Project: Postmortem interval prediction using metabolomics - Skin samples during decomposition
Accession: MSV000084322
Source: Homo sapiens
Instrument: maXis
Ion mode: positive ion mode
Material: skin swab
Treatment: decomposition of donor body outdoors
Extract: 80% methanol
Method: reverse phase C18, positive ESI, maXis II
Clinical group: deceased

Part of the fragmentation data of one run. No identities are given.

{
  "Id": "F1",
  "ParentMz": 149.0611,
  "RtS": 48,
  "masses": [149.058,131.994,105.035,105.021],
  "heights": [100,6,25,6]
}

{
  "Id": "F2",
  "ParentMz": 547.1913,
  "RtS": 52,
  "masses": [339.099,338.105,337.105,233.080],
  "heights": [3,22,100,17]
}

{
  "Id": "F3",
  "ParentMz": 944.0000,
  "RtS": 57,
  "masses": [943.992,922.000,901.961,710.700,653.042,565.982,553.005,509.934,508.065,480.496,431.899,430.038,423.930,353.005,337.058,157.089,151.187],
  "heights": [100,3,6,7,7,11,8,16,10,11,7,8,9,8,15,13,10]
}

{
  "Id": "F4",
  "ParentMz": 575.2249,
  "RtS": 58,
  "masses": [406.920,367.145,366.137,366.104,365.138,365.049,364.916,339.111,338.109,337.099,337.040,295.057,263.124,262.112,261.108,233.071,219.061,212.921],
  "heights": [4,4,35,15,100,6,6,7,27,65,4,5,7,10,47,14,5,3]
}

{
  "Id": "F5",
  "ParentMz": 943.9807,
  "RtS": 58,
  "masses": [943.994,925.001,901.382,736.901,702.956,586.947,583.407,570.953,552.809,543.005,506.257,501.135,408.884,407.738,369.011,269.017,223.895,217.047],
  "heights": [100,7,14,10,11,5,6,6,8,7,6,9,8,10,4,11,10,11]
}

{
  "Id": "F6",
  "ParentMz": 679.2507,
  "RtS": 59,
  "masses": [524.565,413.002,403.035,385.108,367.138,366.141,365.136,365.026,339.121,338.099,337.103,337.003],
  "heights": [5,4,4,3,10,14,100,5,4,12,70,4]
}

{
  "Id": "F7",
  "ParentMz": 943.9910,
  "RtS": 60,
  "masses": [943.989,941.487,929.760,926.152,732.923,714.846,706.954,666.098,657.988,575.217,565.955,454.957,424.442,402.971,368.449,337.103,298.878,248.893],
  "heights": [100,7,5,6,6,5,8,4,4,4,13,4,7,3,8,4,5,6]
}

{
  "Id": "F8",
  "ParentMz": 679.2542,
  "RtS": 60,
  "masses": [367.087,366.141,366.060,365.136,365.055,364.964,340.068,339.119,338.109,337.105,335.224,189.042],
  "heights": [4,19,4,100,5,3,4,5,22,37,3,3]
}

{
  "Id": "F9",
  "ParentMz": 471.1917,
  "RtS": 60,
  "masses": [415.275,339.102,338.099,337.099,329.187,327.073,319.048,269.118,267.169,262.118,262.038,261.110,258.037,255.127,246.093,242.967,238.239,233.072],
  "heights": [7,9,17,100,5,6,11,8,7,12,8,23,5,6,5,6,6,26]
}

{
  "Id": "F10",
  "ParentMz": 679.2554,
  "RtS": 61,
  "masses": [493.139,367.143,366.141,365.136,365.071,339.109,338.106,337.107,337.047,243.098],
  "heights": [3,3,18,100,10,5,9,44,5,5]
}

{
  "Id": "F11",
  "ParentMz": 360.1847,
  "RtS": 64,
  "masses": [357.032,351.681,339.198,316.921,315.267,223.250,197.092,197.010,173.125,171.029,163.076,160.985],
  "heights": [18,9,8,8,9,9,9,10,7,9,100,13]
}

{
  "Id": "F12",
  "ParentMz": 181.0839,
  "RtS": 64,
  "masses": [181.083,179.174,177.979,175.982,159.965,157.979],
  "heights": [100,8,10,11,15,10]
}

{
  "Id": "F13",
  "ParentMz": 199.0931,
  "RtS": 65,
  "masses": [181.156,181.113,171.101,161.081,153.086,105.033,99.032],
  "heights": [35,78,60,19,72,100,61]
}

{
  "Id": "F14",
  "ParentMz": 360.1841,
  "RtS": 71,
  "masses": [251.116,237.066,164.076,163.076,105.033],
  "heights": [17,12,24,100,17]
}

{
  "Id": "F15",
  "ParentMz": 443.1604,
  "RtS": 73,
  "masses": [423.136,357.140,339.211,261.072,257.069,257.026,234.081,233.077,200.980,139.075,115.051],
  "heights": [7,7,6,11,7,6,17,100,11,12,4]
}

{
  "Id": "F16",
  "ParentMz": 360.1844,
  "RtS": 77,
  "masses": [357.043,339.156,277.952,245.076,233.085,216.029,208.103,197.081,187.076,164.059,163.072,162.049,105.034,105.009],
  "heights": [10,10,14,7,16,12,13,17,14,13,100,7,22,13]
}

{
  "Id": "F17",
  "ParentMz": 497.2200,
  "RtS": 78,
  "masses": [365.140,353.169,339.098,338.103,338.044,337.103,337.030,336.918,320.311,319.028,293.131,283.130,261.107,216.039],
  "heights": [7,4,5,28,3,100,11,3,3,4,4,3,3,4]
}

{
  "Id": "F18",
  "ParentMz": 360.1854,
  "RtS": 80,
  "masses": [357.233,339.224,291.035,261.181,199.057,183.100,164.166,164.079,163.074,163.015,125.100,105.034],
  "heights": [6,12,15,8,13,11,5,15,100,17,14,12]
}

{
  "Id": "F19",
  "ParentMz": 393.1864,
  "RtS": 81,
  "masses": [386.047,370.197,345.010,337.135,329.181,327.164,253.043,245.046,235.020,234.071,233.081,233.013,217.052,183.102,183.082,181.085],
  "heights": [4,5,4,6,5,8,17,8,10,24,100,6,7,8,9,6]
}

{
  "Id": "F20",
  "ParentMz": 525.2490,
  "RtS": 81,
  "masses": [444.081,399.087,367.162,366.131,365.262,365.132,365.081,365.012,339.110,338.869,337.107,327.199,303.995,265.015,247.942,235.092],
  "heights": [8,4,5,18,4,100,10,6,4,4,12,5,5,5,7,6]
}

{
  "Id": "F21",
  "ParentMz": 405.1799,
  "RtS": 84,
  "masses": [369.082,360.157,359.181,341.159,263.084,262.980,247.010,245.070,243.058,233.069,227.058,217.073,206.083,183.064,181.055,169.173,163.027,114.998],
  "heights": [13,23,49,26,57,16,24,100,14,19,34,32,17,13,17,19,18,24]
}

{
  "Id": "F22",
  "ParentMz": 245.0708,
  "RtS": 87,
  "masses": [245.072,243.234,239.084,235.085,235.062,227.147,227.126,227.059,217.074,193.123,165.083],
  "heights": [59,9,18,91,58,29,24,25,100,20,26]
}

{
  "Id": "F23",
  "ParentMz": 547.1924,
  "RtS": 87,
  "masses": [407.033,367.090,366.126,354.125,339.099,338.114,337.100,337.013,336.982,335.157,334.982,261.025,245.074,234.085,233.078,233.005,183.101,161.134],
  "heights": [5,5,5,4,7,24,100,6,6,4,4,5,7,4,22,5,4,6]
}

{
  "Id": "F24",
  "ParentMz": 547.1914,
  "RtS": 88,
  "masses": [529.197,517.175,457.314,407.063,387.162,387.086,339.142,339.111,338.109,338.040,337.104,337.018,301.095,234.090,233.073,233.039,233.002,183.090],
  "heights": [5,4,3,4,4,4,3,8,20,4,100,6,5,3,15,6,3,4]
}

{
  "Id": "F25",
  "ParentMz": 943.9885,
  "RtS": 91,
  "masses": [943.980,792.021,650.164,626.985,579.003,485.114,460.947,452.069,428.979,424.447,405.007,387.078,314.974,300.913,261.090,157.084],
  "heights": [100,6,7,6,9,3,6,10,5,3,6,6,5,9,6,4]
}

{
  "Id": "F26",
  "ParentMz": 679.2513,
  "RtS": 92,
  "masses": [453.072,367.135,366.138,366.098,365.138,339.116,338.101,337.106,243.087],
  "heights": [4,5,19,10,100,4,8,66,4]
}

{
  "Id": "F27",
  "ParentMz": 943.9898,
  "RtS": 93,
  "masses": [943.982,902.984,902.064,721.632,712.782,657.955,621.881,576.867,480.467,382.905,369.012,249.138],
  "heights": [100,5,3,7,3,5,9,14,10,6,6,8]
}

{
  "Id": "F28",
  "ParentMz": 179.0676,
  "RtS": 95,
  "masses": [179.068,179.011],
  "heights": [100,11]
}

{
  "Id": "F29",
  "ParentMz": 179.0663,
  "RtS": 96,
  "masses": [179.066,150.012,131.994,109.068,98.986,94.066],
  "heights": [100,32,19,34,20,25]
}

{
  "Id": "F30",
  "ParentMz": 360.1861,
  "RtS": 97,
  "masses": [343.140,319.060,261.059,253.068,243.079,233.059,199.093,199.061,183.080,181.077,177.017,164.074,164.038,163.074,162.184,105.033,84.079],
  "heights": [7,11,7,7,13,9,11,19,12,5,8,13,7,100,11,24,13]
}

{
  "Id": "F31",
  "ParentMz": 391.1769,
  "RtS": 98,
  "masses": [388.744,367.076,327.170,321.098,311.178,295.172,259.138,253.059,234.078,233.079,228.012,181.080,167.029,149.029],
  "heights": [7,6,8,8,14,10,9,10,21,100,4,12,11,6]
}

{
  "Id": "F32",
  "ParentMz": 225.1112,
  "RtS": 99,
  "masses": [185.036,182.068,175.211,123.074,105.036],
  "heights": [55,44,20,51,100]
}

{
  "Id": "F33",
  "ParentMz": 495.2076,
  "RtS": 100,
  "masses": [475.057,379.058,373.076,368.162,338.105,338.048,337.105,337.046,336.922,334.387,321.197,291.195,278.094,250.019,246.999,208.146],
  "heights": [5,3,4,5,27,5,100,11,6,4,4,5,4,4,7,5]
}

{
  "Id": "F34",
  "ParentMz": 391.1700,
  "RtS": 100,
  "masses": [387.137,351.128,330.041,287.006,279.168,265.107,245.193,241.129,235.098,234.215,234.087,234.055,233.077,233.035,229.084,221.086,204.970,167.012],
  "heights": [5,8,5,7,9,7,9,6,11,3,16,8,100,10,5,5,8,8]
}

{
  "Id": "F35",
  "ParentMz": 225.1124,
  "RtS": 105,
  "masses": [225.113,207.128,207.100,185.073,139.068,127.119,105.034],
  "heights": [100,10,5,7,11,9,11]
}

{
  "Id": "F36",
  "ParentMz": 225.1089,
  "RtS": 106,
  "masses": [225.112,223.098,221.083,207.141,200.024,189.178,165.084,151.041,123.088,106.006,105.020],
  "heights": [100,4,6,5,6,5,5,5,10,8,8]
}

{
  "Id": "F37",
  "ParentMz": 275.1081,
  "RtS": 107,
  "masses": [275.112,273.101,265.066,261.265,259.191,259.115,257.255,256.075,235.093,229.106,215.034,204.133,182.973,174.961,132.077,105.029],
  "heights": [100,10,13,10,9,7,12,11,20,18,13,16,12,13,26,16]
}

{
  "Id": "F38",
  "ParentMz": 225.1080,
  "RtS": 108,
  "masses": [225.107,209.117,207.140,207.023,197.008,188.076,106.024],
  "heights": [100,2,9,5,5,4,9]
}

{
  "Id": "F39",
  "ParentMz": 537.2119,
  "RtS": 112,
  "masses": [417.997,368.172,366.090,365.122,359.139,338.196,338.100,337.153,337.101,337.029,325.200,304.094,285.008,281.005,229.040,226.091,225.110,223.090],
  "heights": [3,4,4,6,4,4,16,5,100,7,10,4,4,5,5,6,23,14]
}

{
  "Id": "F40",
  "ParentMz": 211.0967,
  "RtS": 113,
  "masses": [211.101,195.143,192.191,182.052,170.001,167.039,165.065,161.999,152.021,150.104,149.057,149.010,123.048,120.090,106.033,105.033,105.010],
  "heights": [55,11,7,10,8,9,4,7,8,15,100,7,12,12,9,45,11]
}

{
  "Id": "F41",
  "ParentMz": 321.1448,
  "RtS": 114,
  "masses": [319.207,319.128,304.901,304.141,303.141,303.103,303.070,302.734,273.132,262.099,223.072,189.042,167.100],
  "heights": [28,25,16,33,100,21,30,15,18,18,19,21,23]
}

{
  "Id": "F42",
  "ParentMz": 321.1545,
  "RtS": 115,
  "masses": [321.153,319.244,319.187,304.994,304.024,303.143,303.097,302.990,302.867,280.857,256.133,161.986,105.038,95.028],
  "heights": [100,9,9,3,6,59,15,12,13,12,16,14,11,15]
}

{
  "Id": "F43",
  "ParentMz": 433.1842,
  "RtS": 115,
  "masses": [431.265,431.194,414.116,365.158,355.182,348.927,344.991,337.106,272.111,234.077,233.120,233.074,233.004,225.104,223.097,181.039,151.115,105.033],
  "heights": [6,3,3,3,4,6,4,6,4,17,4,100,4,23,20,4,3,4]
}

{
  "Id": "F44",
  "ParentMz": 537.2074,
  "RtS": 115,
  "masses": [402.157,365.150,365.102,338.112,338.057,337.106,337.057,337.030,260.942,233.085,225.112,223.094,167.141],
  "heights": [3,5,4,27,3,100,8,3,3,6,26,5,3]
}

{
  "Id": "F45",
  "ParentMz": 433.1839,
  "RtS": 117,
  "masses": [414.179,351.090,282.085,261.113,259.025,234.079,233.076,232.090,231.000,225.112,225.094,224.107,223.093,222.036,221.077,207.095,204.047],
  "heights": [5,4,7,14,6,25,100,5,5,14,14,6,42,4,5,5,8]
}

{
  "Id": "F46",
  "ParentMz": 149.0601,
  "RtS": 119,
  "masses": [149.061,105.035],
  "heights": [100,21]
}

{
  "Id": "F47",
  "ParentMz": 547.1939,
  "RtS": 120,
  "masses": [339.111,339.081,338.105,337.104,234.082,233.077],
  "heights": [6,3,21,100,4,10]
}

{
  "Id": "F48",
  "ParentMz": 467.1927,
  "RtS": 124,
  "masses": [449.190,352.157,297.984,277.134,273.063,271.083,268.143,265.102,263.113,261.080,254.073,233.088,223.128,223.088,216.038,215.097,207.048,179.042],
  "heights": [44,37,55,37,35,42,44,100,43,47,57,56,44,35,44,48,62,40]
}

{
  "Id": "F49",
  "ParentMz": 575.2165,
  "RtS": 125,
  "masses": [409.185,375.075,366.132,365.191,365.136,365.053,338.113,338.071,337.101,337.005,314.056,285.168,261.109,253.085,226.057,221.072,185.080,183.105],
  "heights": [5,8,19,6,100,9,28,8,66,6,6,7,23,7,6,6,5,6]
}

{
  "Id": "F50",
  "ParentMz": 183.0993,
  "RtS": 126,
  "masses": [179.026,177.983,165.092,159.972,153.047,151.011,141.949,125.062,109.017,99.040,97.052],
  "heights": [23,26,80,100,7,17,20,27,24,27,29]
}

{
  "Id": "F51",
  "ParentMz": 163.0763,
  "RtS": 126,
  "masses": [163.073,105.036,105.025,95.092,91.058],
  "heights": [100,14,17,14,10]
}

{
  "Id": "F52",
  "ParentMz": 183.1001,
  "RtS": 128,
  "masses": [183.098,170.050,166.135,165.086,159.998,159.970,154.059,153.063,153.029,137.100,113.963],
  "heights": [100,9,9,35,6,22,7,7,6,10,21]
}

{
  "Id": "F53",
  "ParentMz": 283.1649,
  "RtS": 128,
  "masses": [266.259,265.255,257.060,253.059,223.091,203.046,190.174,176.069,172.146,165.081,163.153,153.113,141.171,137.011,112.123,109.099,107.078,95.086],
  "heights": [50,100,62,35,35,36,40,45,50,52,44,37,38,52,52,45,57,36]
}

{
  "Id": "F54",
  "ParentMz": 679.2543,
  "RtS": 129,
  "masses": [367.143,366.141,365.135,338.112,337.106],
  "heights": [3,23,100,9,56]
}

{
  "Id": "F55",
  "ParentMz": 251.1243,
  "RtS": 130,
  "masses": [251.126,245.048,235.012,215.153,215.004,197.087,185.062,173.079,167.884,143.091],
  "heights": [100,5,5,3,6,4,4,5,2,5]
}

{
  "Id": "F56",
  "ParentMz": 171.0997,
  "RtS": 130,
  "masses": [171.098,156.994,149.141,135.119,133.000,126.104,99.088,96.093],
  "heights": [100,10,6,14,12,20,13,15]
}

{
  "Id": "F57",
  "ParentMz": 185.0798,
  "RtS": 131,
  "masses": [185.078,181.133,171.058,155.066,154.070,153.053,151.077,125.063,124.953],
  "heights": [100,5,5,5,11,18,5,7,5]
}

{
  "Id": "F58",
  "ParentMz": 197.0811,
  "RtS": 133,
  "masses": [182.049,182.026,181.079,180.103,179.119,179.073,167.075,152.089,152.037,151.037,135.048,126.064,125.054,105.031,99.048],
  "heights": [34,19,39,12,21,100,11,19,25,52,12,21,87,22,23]
}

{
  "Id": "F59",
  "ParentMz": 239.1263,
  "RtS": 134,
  "masses": [239.124,221.097,205.956,205.096,204.999,183.035,181.127,181.087,169.038,163.076,163.032,151.096,151.075,133.090,121.102,99.039,85.880,81.072],
  "heights": [100,9,11,11,17,9,20,14,14,88,18,19,10,11,13,15,13,21]
}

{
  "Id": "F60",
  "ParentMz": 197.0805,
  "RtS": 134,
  "masses": [197.077,183.056,181.089,180.121,179.068,165.027,163.055,151.032,151.006,137.084,134.036,105.033,99.048,95.086],
  "heights": [100,18,36,17,50,5,15,13,12,14,18,17,22,21]
}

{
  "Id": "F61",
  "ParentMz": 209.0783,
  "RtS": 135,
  "masses": [209.078,195.064,193.129,180.060,178.052,168.095,151.069,149.061,149.042,126.028,105.037],
  "heights": [100,4,5,4,2,6,6,39,14,4,7]
}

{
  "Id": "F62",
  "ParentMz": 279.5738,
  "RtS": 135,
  "masses": [277.158,263.094,262.211,259.053,253.123,242.995,238.124,235.068,235.048,221.050,218.950,191.174,185.079,169.058,167.051,158.994,124.992,98.979],
  "heights": [35,43,51,54,41,35,41,39,47,35,35,36,100,61,34,34,35,35]
}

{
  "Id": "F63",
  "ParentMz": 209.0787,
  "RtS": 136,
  "masses": [209.077,191.068,149.061,149.008,109.100,105.029,99.048],
  "heights": [100,5,34,6,5,18,8]
}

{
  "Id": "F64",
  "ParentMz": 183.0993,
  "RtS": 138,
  "masses": [183.097,177.978,166.131,166.106,165.082,160.967,159.967,159.937,154.062,95.079,94.053],
  "heights": [100,14,10,17,17,9,12,11,8,13,19]
}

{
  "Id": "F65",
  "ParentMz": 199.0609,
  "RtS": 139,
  "masses": [181.126,181.041,176.952,167.044,166.019,155.110,155.069,147.012,140.048,140.020,139.975,138.063,125.006,112.067,98.059,83.050],
  "heights": [31,16,21,25,21,20,100,18,100,24,23,18,23,17,28,5]
}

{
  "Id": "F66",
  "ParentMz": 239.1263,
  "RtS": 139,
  "masses": [223.131,207.062,207.028,206.988,203.098,197.072,193.009,191.125,182.942,181.083,177.132,177.095,165.072,164.085,163.073,163.050,125.097,105.028],
  "heights": [36,9,32,34,15,16,32,39,32,29,26,21,15,20,100,28,28,22]
}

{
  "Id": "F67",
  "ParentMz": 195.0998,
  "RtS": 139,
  "masses": [189.035,182.224,177.164,177.084,176.114,168.102,168.080,121.025,105.037,84.956],
  "heights": [58,23,74,34,45,100,64,53,49,62]
}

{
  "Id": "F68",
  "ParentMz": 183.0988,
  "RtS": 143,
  "masses": [183.095,177.973,168.109,167.102,167.082,165.090,164.108,163.002,161.968,159.968,141.959,127.079,123.080,113.961,107.035,97.968],
  "heights": [100,12,5,21,16,16,12,7,14,53,12,14,14,12,20,19]
}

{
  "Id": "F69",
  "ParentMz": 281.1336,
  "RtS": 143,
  "masses": [281.135,279.087,265.141,259.044,227.208,216.972,213.089,204.036,199.157,197.112,191.105,177.049,163.133,163.113,157.016,147.114,129.083,100.078],
  "heights": [100,29,21,8,9,9,8,21,7,7,8,7,7,7,8,7,7,12]
}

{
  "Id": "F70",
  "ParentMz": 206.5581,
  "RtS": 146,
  "masses": [205.054,189.131,179.140,177.017,166.098,165.132,165.108,161.117,149.098,149.080,108.928,107.094,105.027,95.081],
  "heights": [54,49,96,74,47,64,68,49,100,33,35,64,71,66]
}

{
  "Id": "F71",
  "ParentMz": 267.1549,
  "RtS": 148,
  "masses": [267.156,263.065,250.107,249.105,249.053,245.091,239.060,215.123,193.014,189.066,188.082,187.081,159.067,159.041,150.134,121.099,97.104,95.049],
  "heights": [100,5,8,26,6,7,7,8,7,5,5,6,5,6,6,5,6,6]
}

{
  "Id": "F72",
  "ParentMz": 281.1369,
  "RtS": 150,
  "masses": [281.138,279.084,265.259,265.145,265.053,263.116,245.217,239.187,234.159,223.131,223.101,201.081,195.078,181.141,163.140,162.922,151.091,148.121],
  "heights": [100,3,6,19,5,5,3,4,4,4,5,3,3,4,3,5,4,5]
}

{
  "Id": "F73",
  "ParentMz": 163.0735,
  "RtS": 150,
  "masses": [131.053,117.957,105.034,105.007],
  "heights": [40,21,100,19]
}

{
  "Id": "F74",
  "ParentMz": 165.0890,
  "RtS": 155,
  "masses": [165.088,148.048,105.039],
  "heights": [100,5,7]
}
